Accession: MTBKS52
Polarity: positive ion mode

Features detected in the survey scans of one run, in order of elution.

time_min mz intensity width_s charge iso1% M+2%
10.55 142.963 8.2e0 9 - - -
10.56 286.126 9.1e0 5 - - -
10.57 695.399 2.1e1 5 - - -
10.57 573.250 6.1e0 5 - - -
10.58 169.981 9.8e0 5 - - -
10.59 185.992 1.0e1 5 - - -
10.59 145.963 9.0e0 3 - - -
10.59 101.010 6.1e0 7 - - -
10.60 182.989 3.2e1 6 - - -
10.60 110.021 4.0e1 112 - - -
10.60 100.511 2.7e1 31 - - -
10.60 140.999 2.2e1 5 - - -
10.60 156.989 7.1e0 5 - - -
10.62 733.305 8.1e0 3 - - -
10.64 146.985 6.1e0 5 - - -
10.65 139.990 3.4e1 9 - - -
10.65 261.227 2.1e1 6 - - -
10.65 112.963 1.4e1 3 - - -
10.65 171.994 6.1e0 7 - - -
10.65 694.407 4.1e1 6 1 47 -
10.65 115.970 2.2e1 13 - - -
10.65 143.962 2.1e1 11 - - -
10.66 153.977 6.9e0 4 - - -
10.66 100.962 6.1e0 3 - - -
10.67 140.996 1.8e1 7 - - -
10.68 128.955 3.5e1 22 - - -
10.68 111.522 2.9e1 3 - - -
10.68 145.962 1.2e1 3 - - -
10.69 184.988 2.4e1 3 - - -
10.70 112.520 1.5e1 18 - - -
10.71 154.999 3.3e1 8 - - -
10.71 677.358 7.1e0 4 - - -
10.72 111.522 2.6e1 11 - - -
10.72 731.288 2.4e1 4 - - -
10.72 111.976 1.5e1 4 - - -
10.72 112.967 8.6e0 4 - - -
10.73 126.965 6.1e0 4 - - -
10.74 701.347 8.1e0 5 - - -
10.74 101.508 7.1e0 5 - - -
10.77 336.263 8.1e0 5 - - -
10.79 521.275 7.1e0 3 - - -
10.82 143.966 1.9e1 9 - - -
10.82 112.515 1.3e1 5 - - -
10.82 169.982 1.0e1 6 - - -
10.83 154.994 3.4e1 4 - - -
10.83 477.287 2.9e1 7 - - -
10.83 578.299 9.1e0 4 - - -
10.85 113.019 1.2e1 6 - - -
10.85 138.992 6.1e0 3 - - -
10.86 182.985 3.0e1 4 - - -
10.86 115.966 2.2e1 5 - - -
10.87 184.992 2.4e1 6 - - -
10.87 111.523 2.1e1 5 - - -
10.87 139.992 3.4e1 13 - - -
10.88 111.986 1.4e1 12 - - -
10.88 169.980 1.3e1 4 - - -
10.89 577.285 1.6e1 5 - - -
10.89 114.973 7.1e0 7 - - -
10.90 145.962 1.5e1 4 - - -
10.90 159.973 9.5e0 4 - - -
10.92 595.297 7.1e0 4 - - -
10.93 143.963 2.4e1 7 - - -
10.96 110.020 3.8e1 7 - - -
10.96 130.969 2.3e1 6 - - -
10.96 558.178 2.0e1 8 - - -
10.96 102.097 1.2e1 6 - - -
10.97 125.971 1.2e1 6 - - -
10.97 124.959 6.1e0 5 - - -
10.98 505.263 4.7e1 6 - - -
10.98 334.254 4.0e1 8 - - -
10.98 112.522 1.5e1 9 - - -
10.98 563.166 1.0e1 3 - - -
10.98 112.972 9.1e0 5 - - -
10.98 115.969 2.4e1 10 - - -
10.98 528.244 8.1e0 4 - - -
10.98 282.915 6.1e0 5 - - -
10.99 487.258 3.8e1 6 - - -
11.00 102.038 6.1e0 9 - - -
11.03 182.984 3.6e1 11 - - -
11.03 184.993 2.7e1 9 - - -
11.03 144.988 9.1e0 4 - - -
11.04 333.138 9.1e0 4 - - -
11.04 171.992 6.9e0 7 - - -
11.04 487.245 2.9e1 7 - - -
11.04 128.954 2.7e1 4 - - -
11.05 139.991 3.4e1 7 - - -
11.06 184.989 3.0e1 14 - - -
11.06 113.019 1.3e1 8 - - -
11.06 528.254 6.1e0 4 - - -
11.08 155.002 2.8e1 13 - - -
11.09 278.226 2.5e1 2 - - -
11.09 165.992 1.2e1 3 - - -
11.09 201.015 2.4e1 14 - - -
11.09 140.961 1.2e1 3 - - -
11.11 522.353 3.5e1 3 - - -
11.12 479.299 4.1e1 8 - - -
11.13 141.003 1.6e1 5 - - -
11.13 335.264 1.1e1 6 - - -
11.14 128.957 2.7e1 6 - - -
11.14 523.361 1.6e1 4 - - -
11.14 452.246 1.5e1 6 - - -
11.14 113.021 1.4e1 5 - - -
11.15 139.994 3.6e1 5 - - -
11.15 633.202 2.4e1 5 - - -
11.16 580.288 2.1e1 5 - - -
11.16 619.249 1.0e1 3 - - -
11.17 112.524 1.9e1 4 - - -
11.18 100.511 3.8e1 67 - - -
11.18 201.016 2.1e1 3 - - -
11.19 182.985 3.9e1 8 - - -
11.20 112.520 1.6e1 4 - - -
11.20 334.249 2.6e1 3 - - -
11.20 101.510 1.0e1 2 - - -
11.22 288.634 8.1e0 4 - - -
11.24 497.317 2.2e1 5 - - -
11.24 600.192 6.3e0 5 - - -
11.25 113.019 1.7e1 11 - - -
11.26 505.258 5.0e1 7 - - -
11.26 559.182 2.8e1 4 - - -
11.26 558.177 2.7e1 8 - - -
11.26 596.320 9.1e0 3 - - -
11.28 154.998 3.0e1 5 - - -
11.28 528.237 1.3e1 5 - - -
11.28 100.012 6.1e0 4 - - -
11.29 452.253 1.3e1 4 - - -
11.30 537.306 2.8e1 3 - - -
11.31 159.976 9.1e0 5 - - -
11.31 139.990 4.7e1 3 - - -
11.31 488.253 4.5e1 14 - - -
11.31 580.302 2.4e1 6 - - -
11.31 259.209 1.8e1 4 - - -
11.32 337.280 2.4e1 9 - - -
11.32 130.971 2.3e1 11 - - -
11.32 261.228 1.3e1 4 - - -
11.32 165.994 1.2e1 6 - - -
11.32 354.280 1.1e1 3 - - -
11.33 241.892 1.6e1 7 - - -
11.33 546.380 1.0e1 7 - - -
11.34 229.050 1.5e1 5 - - -
11.35 101.011 7.1e0 3 - - -
11.36 115.969 3.0e1 27 - - -
11.36 636.208 1.3e1 4 - - -
11.36 282.931 7.7e0 6 - - -
11.37 182.985 3.0e1 3 - - -
11.37 470.237 2.4e1 3 - - -
11.37 633.203 2.2e1 6 - - -
11.37 412.223 2.0e1 3 - - -
11.37 185.990 1.1e1 6 - - -
11.38 101.510 7.1e0 3 - - -
11.39 111.986 1.1e1 7 - - -
11.40 128.958 2.1e1 4 - - -
11.40 632.188 1.6e1 6 - - -
11.41 452.250 4.2e1 5 - - -
11.41 139.990 3.7e1 4 - - -
11.41 155.005 2.1e1 3 - - -
11.41 581.286 1.5e1 8 - - -
11.41 596.306 1.3e1 7 - - -
11.42 412.216 2.5e1 6 - - -
11.42 143.963 2.2e1 2 - - -
11.42 137.973 1.2e1 5 - - -
11.42 201.008 2.0e1 7 - - -
11.42 542.335 1.7e1 4 - - -
11.43 139.993 3.9e1 10 - - -
11.43 128.953 2.1e1 4 - - -
11.43 471.273 9.1e0 5 1 31 -
11.45 184.989 3.0e1 20 - - -
11.46 497.313 2.7e1 4 - - -
11.47 515.313 1.4e1 3 - - -
11.47 309.035 6.1e0 5 - - -
11.48 241.889 2.2e1 3 - - -
11.48 355.291 8.1e0 3 - - -
11.49 111.523 2.8e1 34 - - -
11.49 569.238 2.6e1 7 - - -
11.49 452.253 2.4e1 5 - - -
11.49 597.321 2.2e1 7 - - -
11.49 145.962 1.5e1 4 - - -
11.49 558.172 1.4e1 5 - - -
11.50 532.354 4.4e1 9 - - -
11.50 286.130 1.7e1 8 - - -
11.50 100.018 1.1e1 6 - - -
11.51 610.278 7.1e0 5 - - -
11.51 300.982 7.1e0 5 - - -
11.52 261.228 3.9e1 7 - - -
11.52 412.215 1.4e1 3 - - -
11.52 101.015 8.1e0 2 - - -
11.53 538.312 2.1e1 6 - - -
11.53 102.091 1.5e1 7 - - -
11.53 113.022 1.3e1 3 - - -
11.53 117.961 1.0e1 11 - - -
11.53 137.964 9.5e0 8 - - -
11.53 143.960 3.0e1 7 - - -
11.53 185.994 1.0e1 5 - - -
11.54 169.986 1.3e1 3 - - -
11.54 101.077 1.1e1 5 - - -
11.55 546.359 2.0e1 4 - - -
11.55 527.246 1.9e1 7 - - -
11.55 142.994 1.1e1 6 - - -
11.57 337.282 3.9e1 3 - - -
11.57 488.256 3.1e1 4 - - -
11.57 635.200 1.4e1 6 - - -
